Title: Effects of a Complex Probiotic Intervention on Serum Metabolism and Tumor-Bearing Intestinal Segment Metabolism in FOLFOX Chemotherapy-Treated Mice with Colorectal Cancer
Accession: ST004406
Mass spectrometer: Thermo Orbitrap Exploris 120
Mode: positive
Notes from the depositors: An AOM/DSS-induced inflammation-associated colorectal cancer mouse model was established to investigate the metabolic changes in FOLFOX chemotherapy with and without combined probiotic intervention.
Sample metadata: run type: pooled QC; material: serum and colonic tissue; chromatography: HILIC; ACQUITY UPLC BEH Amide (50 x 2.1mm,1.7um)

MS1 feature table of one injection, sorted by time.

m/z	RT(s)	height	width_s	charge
540.330	143	2.4e5	4	-
548.296	144	3.5e6	3	1
564.270	144	1.9e6	3	1
128.082	144	1.1e6	17	-
586.252	144	5.5e5	3	-
412.209	144	4.4e5	9	-
172.063	144	4.2e5	5	-
508.304	144	3.5e5	5	-
191.095	144	3.1e5	5	-
346.211	144	3.1e5	3	-
129.139	144	2.4e5	17	-
315.166	144	2.4e5	9	-
130.097	144	3.3e6	8	1
302.219	144	1.2e6	5	1
144.113	144	7.2e5	12	-
274.165	144	6.8e5	3	-
100.076	144	4.2e5	22	-
520.244	144	2.5e5	3	-
223.094	145	8.0e5	7	-
112.087	145	5.4e5	8	-
220.100	145	4.3e5	4	-
256.140	146	1.4e6	7	-
217.097	146	6.5e5	4	-
130.123	146	5.0e5	9	-
601.335	146	3.3e6	3	1
170.081	146	2.5e6	4	1
498.283	146	1.2e6	3	1
205.104	146	1.1e6	3	-
639.291	146	1.0e6	3	-
199.001	146	7.8e5	19	-
432.395	146	7.8e5	3	-
118.123	146	6.2e5	4	-
90.055	146	4.4e5	15	-
300.181	146	3.8e5	3	-
341.305	146	3.4e5	5	-
133.072	146	3.2e5	3	-
225.085	146	3.2e5	4	-
145.072	146	3.0e5	3	-
493.281	146	2.7e5	4	-
623.318	147	2.2e6	3	-
72.081	147	1.5e6	12	-
90.091	147	1.3e6	5	-
219.080	147	9.2e5	3	-
442.270	147	8.4e5	3	-
359.265	147	6.2e5	3	-
128.095	147	5.1e5	8	-
159.028	147	4.2e5	13	-
434.411	147	3.8e5	3	-
399.260	147	3.6e5	4	-
185.128	147	3.6e5	12	-
652.419	147	3.5e5	3	-
316.259	147	2.7e5	3	-
244.154	148	3.4e6	4	1
103.054	148	1.8e6	3	-
369.112	148	1.7e6	3	-
149.060	148	1.4e6	3	-
283.129	148	1.1e6	3	-
248.077	148	1.1e6	3	-
518.214	148	1.0e6	2	-
210.050	148	9.7e5	3	-
175.002	148	7.9e5	11	-
256.097	148	7.0e5	3	-
371.124	148	6.6e5	3	-
264.054	148	5.8e5	5	-
282.027	148	5.0e5	3	-
394.161	148	4.7e5	3	-
150.006	148	4.7e5	5	-
226.024	148	4.5e5	3	-
111.016	148	4.2e5	10	-
289.103	148	3.7e5	5	-
391.093	148	3.7e5	3	-
398.230	148	3.6e5	4	-
270.059	148	3.6e5	5	-
286.090	148	3.5e5	7	-
314.181	148	3.5e5	3	-
345.213	148	3.4e5	4	-
118.065	148	3.3e5	5	-
286.036	148	3.2e5	3	-
156.077	148	2.6e5	11	-
256.129	148	2.6e5	9	-
301.151	148	2.6e5	3	-
370.137	148	2.4e5	3	-
158.165	148	3.4e6	30	1
121.084	148	2.7e6	3	-
188.176	148	2.2e6	29	1
205.061	148	1.8e6	13	-
410.411	148	1.3e6	4	1
85.076	148	1.0e6	9	-
410.190	148	8.7e5	4	-
131.049	148	7.9e5	3	-
167.084	148	7.3e5	3	-
302.064	148	5.9e5	6	-
134.032	148	5.9e5	13	-
373.281	148	5.6e5	3	-
624.387	148	5.0e5	4	-
116.070	148	5.0e5	36	-
220.108	148	4.9e5	12	-
190.086	148	4.8e5	4	-
332.182	148	4.8e5	3	-
153.041	148	4.0e5	3	-
191.081	148	4.0e5	8	-
156.149	148	3.8e5	19	-
159.113	148	3.5e5	11	-
114.091	148	3.4e5	9	-
300.192	148	3.1e5	7	-
354.164	148	2.5e5	3	-
638.403	149	3.2e6	3	1
585.340	149	2.4e6	3	-
567.191	149	2.1e6	3	1
589.173	149	1.5e6	3	1
555.293	149	1.4e6	3	-
146.165	149	1.1e6	12	-
605.146	149	1.0e6	3	-
573.304	149	7.5e5	3	-
192.102	149	7.0e5	3	-
738.383	149	6.5e5	3	-
153.054	149	5.8e5	3	-
225.123	149	5.0e5	9	-
358.037	149	3.6e5	5	-
326.207	149	2.7e5	4	-
158.118	150	2.6e6	4	-
132.094	150	1.7e6	3	-
274.212	150	1.6e6	5	1
314.207	150	1.0e6	4	-
215.139	150	8.9e5	5	-
408.395	150	8.8e5	3	-
132.092	150	7.5e5	3	-
595.286	150	6.4e5	3	-
337.140	150	5.4e5	3	-
112.062	150	5.0e5	21	-
359.229	150	5.0e5	6	-
636.387	150	4.7e5	3	-
233.152	150	2.9e6	5	-
559.324	150	2.5e6	3	-
132.108	150	2.2e6	4	-
132.107	150	1.9e6	4	-
332.101	150	1.8e6	3	-
316.127	150	1.3e6	3	-
596.356	150	1.1e6	3	-
581.306	150	9.8e5	3	-
335.128	150	9.4e5	3	-
214.093	150	9.0e5	5	-
248.043	150	6.1e5	3	-
416.261	150	5.9e5	3	-
450.245	150	5.5e5	3	-
320.175	150	4.9e5	3	-
379.172	150	4.4e5	3	-
132.062	150	4.4e5	3	-
228.027	150	4.2e5	7	-
147.113	150	4.0e5	8	-
132.116	150	4.0e5	3	-
135.127	150	3.7e5	3	-
360.177	150	3.5e5	3	-
376.154	150	3.5e5	3	-
244.001	150	3.2e5	7	-
482.066	150	2.6e5	3	3
281.099	150	2.6e5	14	-
347.107	150	2.5e5	3	-
291.119	150	2.5e5	3	-
420.090	150	2.5e5	6	-
223.108	151	3.5e6	3	1
136.124	151	3.4e6	4	-
132.095	151	2.1e6	3	-
173.081	151	1.9e6	3	-
342.169	151	1.5e6	3	-
146.060	151	1.5e6	3	-
198.974	151	1.4e6	4	-
264.126	151	1.3e6	3	-
254.136	151	1.3e6	4	-
255.119	151	1.3e6	5	-
85.028	151	1.2e6	3	-
159.092	151	1.2e6	3	-
134.106	151	1.1e6	4	-
170.060	151	1.1e6	3	-
345.188	151	1.0e6	3	-
85.030	151	9.4e5	3	-
384.395	151	8.5e5	3	-
132.110	151	7.5e5	4	-
214.948	151	7.4e5	4	-
326.193	151	7.3e5	3	-
446.203	151	7.1e5	3	-
256.118	151	7.0e5	4	-
173.128	151	6.3e5	4	-
270.110	151	6.2e5	4	-
349.101	151	6.0e5	3	-
304.044	151	5.6e5	7	-
71.049	151	5.5e5	3	-
271.097	151	5.2e5	4	-
252.102	151	5.2e5	4	-
132.113	151	5.1e5	3	-
230.070	151	4.9e5	4	-
365.079	151	4.5e5	3	-
444.318	151	4.5e5	2	-
176.066	151	4.4e5	5	-
275.010	151	4.1e5	3	-
352.977	151	3.9e5	3	-
144.081	151	3.7e5	5	-
426.029	151	3.6e5	3	-
350.171	151	3.6e5	4	-
71.050	151	3.5e5	3	-
398.204	151	3.5e5	5	-
236.124	151	3.3e5	4	-
230.922	151	3.2e5	3	-
402.233	151	3.2e5	3	-
313.037	151	3.0e5	6	-
241.094	151	2.8e5	5	-
134.114	151	2.6e5	3	-
376.269	151	2.4e5	5	-
202.107	152	1.6e6	3	-
290.196	152	1.6e6	3	-
142.134	152	1.4e6	5	-
192.065	152	1.3e6	3	-
207.080	152	1.2e6	3	-
221.095	152	1.2e6	3	-
430.266	152	1.1e6	2	-
320.127	152	1.0e6	3	-
237.160	152	8.6e5	3	-
74.071	152	8.4e5	11	-
184.097	152	6.0e5	3	-
203.150	152	4.1e5	7	-
174.055	152	4.0e5	3	-
182.081	152	3.9e5	3	-
633.357	152	3.9e5	3	-
446.260	152	3.5e5	3	-
266.088	152	3.2e5	21	-
373.256	152	3.2e5	3	-
258.054	152	3.1e5	7	-
760.584	152	3.0e5	7	-
231.091	152	2.9e5	5	-
342.109	152	2.9e5	3	-
308.127	152	2.8e5	3	-
452.247	152	2.7e5	3	-
341.193	152	2.7e5	3	-
429.270	152	2.4e5	6	-
322.107	152	1.0e6	3	-
403.144	152	6.3e5	3	-
125.107	152	5.0e5	5	-
373.182	152	3.3e5	3	-
302.111	153	1.1e6	4	-
318.085	153	7.9e5	4	-
432.395	153	4.9e5	2	-
299.092	153	3.0e5	3	-
98.975	153	2.6e5	18	-
349.233	154	2.3e6	2	-
144.102	154	2.0e6	3	-
247.176	154	1.8e6	3	-
119.084	154	1.7e6	3	-
261.192	154	8.1e5	3	-
216.170	154	4.6e5	3	-
275.244	154	4.5e5	3	-
165.098	154	3.9e5	3	-
216.054	154	1.9e6	3	-
200.077	154	1.7e6	3	-
130.086	154	8.2e5	3	-
241.103	154	3.2e5	3	-
202.074	154	2.9e5	3	-
222.183	155	8.6e5	3	-
365.207	156	8.4e5	3	-
247.202	156	8.4e5	3	-
423.287	156	3.8e5	5	-
490.187	157	2.4e5	3	-
243.183	158	1.2e6	5	-
394.115	158	1.0e6	3	-
255.119	158	8.5e5	5	1
411.050	158	5.4e5	3	-
205.044	158	5.1e5	5	-
296.218	158	3.7e5	3	-
326.192	158	3.5e5	3	-
162.076	158	3.5e5	4	-
468.205	158	3.2e5	3	-
427.023	158	2.6e5	3	-
236.074	158	5.3e5	6	-
397.271	158	4.8e5	5	-
283.129	158	3.9e5	3	-
223.084	158	3.6e5	7	-
378.137	158	3.3e5	3	-
307.122	158	3.0e5	6	-
104.114	159	2.6e6	7	-
665.305	159	4.2e5	3	-
293.078	159	2.6e5	6	-
258.093	159	2.5e5	3	-
104.115	160	1.2e6	3	-
148.114	160	1.1e6	11	-
104.135	160	7.7e5	7	-
328.152	160	6.7e5	4	-
294.145	160	4.9e5	3	-
237.090	160	3.5e5	3	-
179.005	160	1.2e6	3	-
168.025	160	4.9e5	9	-
399.272	160	2.7e5	6	-
72.081	161	2.0e6	3	1
247.111	161	1.1e6	4	-
260.197	161	1.1e6	5	1
265.077	161	2.6e5	5	-
279.134	162	7.3e5	3	-
253.118	162	5.5e5	3	-
158.067	162	4.7e5	6	-
117.048	162	4.1e5	9	-
663.290	162	3.2e5	2	-
89.035	162	1.8e6	11	-
230.139	162	1.6e6	3	-
248.026	162	9.6e5	4	-
322.055	162	6.9e5	6	-
176.139	162	5.1e5	6	-
221.018	162	5.0e5	7	-
307.044	162	4.6e5	5	-
102.055	162	4.3e5	5	-
196.023	162	4.1e5	5	-
107.967	162	4.0e5	8	-
180.049	162	3.6e5	5	-
191.081	162	3.3e5	6	-
261.039	162	3.1e5	3	-
288.203	162	3.0e5	4	-
199.101	162	2.9e5	9	-
76.076	162	2.7e5	3	-
370.084	162	2.4e5	3	-
104.053	163	3.7e6	4	1
232.049	163	2.5e6	4	1
141.113	163	1.9e6	6	-
362.086	163	1.7e6	4	1
337.056	163	1.5e6	3	-
321.079	163	1.5e6	3	1
470.130	163	1.2e6	3	-
85.028	163	1.1e6	3	-
321.239	163	7.9e5	3	-
343.061	163	7.5e5	3	-
359.037	163	6.9e5	3	-
151.058	163	6.8e5	3	-
229.032	163	6.7e5	4	-
194.022	163	6.4e5	4	-
268.113	163	4.2e5	3	-
270.059	163	4.0e5	5	-
472.127	163	3.6e5	3	-
330.202	163	3.3e5	9	-
306.214	163	3.3e5	3	-
384.068	163	3.1e5	3	-
235.023	163	3.0e5	4	-
265.999	163	2.8e5	3	-
177.134	163	2.6e5	5	-
332.052	163	2.6e5	4	-
291.070	163	2.6e5	7	-
314.010	163	2.5e5	4	-
272.982	163	2.5e5	3	-
219.136	164	3.1e6	3	-
240.121	164	2.5e6	3	1
282.142	164	1.5e6	3	-
159.065	164	1.4e6	3	-
254.031	164	1.0e6	5	1
256.094	164	9.7e5	7	-
85.029	164	9.1e5	3	-
298.116	164	7.9e5	3	-
184.003	164	7.3e5	9	-
345.250	164	5.1e5	4	-
300.130	164	4.8e5	3	-
268.126	164	4.2e5	3	-
286.108	164	3.3e5	4	-
316.107	164	3.3e5	3	-
176.122	164	2.7e5	15	-
397.079	164	2.5e5	3	-
584.473	164	2.5e5	4	-
222.055	164	2.5e5	3	-
175.108	164	2.6e6	3	1
142.035	164	1.6e6	10	1
70.065	164	1.5e6	4	-
158.012	164	1.0e6	9	-
161.071	164	9.8e5	5	-
269.113	164	8.8e5	3	-
199.999	164	6.7e5	10	-
263.061	164	3.5e5	4	-
279.039	164	3.0e5	4	-
189.123	165	3.2e6	3	-
173.071	165	1.8e6	6	1
199.001	165	1.2e6	9	1
190.097	165	1.2e6	5	-
247.177	165	1.1e6	5	-
166.051	165	1.1e6	9	-
184.046	165	6.8e5	6	-
98.975	165	5.2e5	8	-
104.992	165	3.2e5	8	-
263.074	165	2.9e5	4	-
127.098	166	2.4e6	9	-
146.165	166	2.2e6	4	1
99.092	166	2.2e6	13	-
202.119	166	2.1e6	8	1
124.024	166	2.0e6	8	1
74.096	166	1.2e6	18	-
200.023	166	8.2e5	8	-
89.107	166	6.7e5	13	-
112.050	166	6.0e5	12	-
136.062	166	5.6e5	9	-
192.123	166	5.5e5	19	-
145.108	166	5.1e5	8	-
125.107	166	3.9e5	10	-
111.055	166	3.8e5	4	-
89.071	166	3.4e5	9	-
88.087	166	2.6e5	11	-
163.050	166	2.5e5	11	-
150.066	166	2.4e5	3	-
158.165	167	3.6e6	13	1
168.090	167	2.2e6	5	-
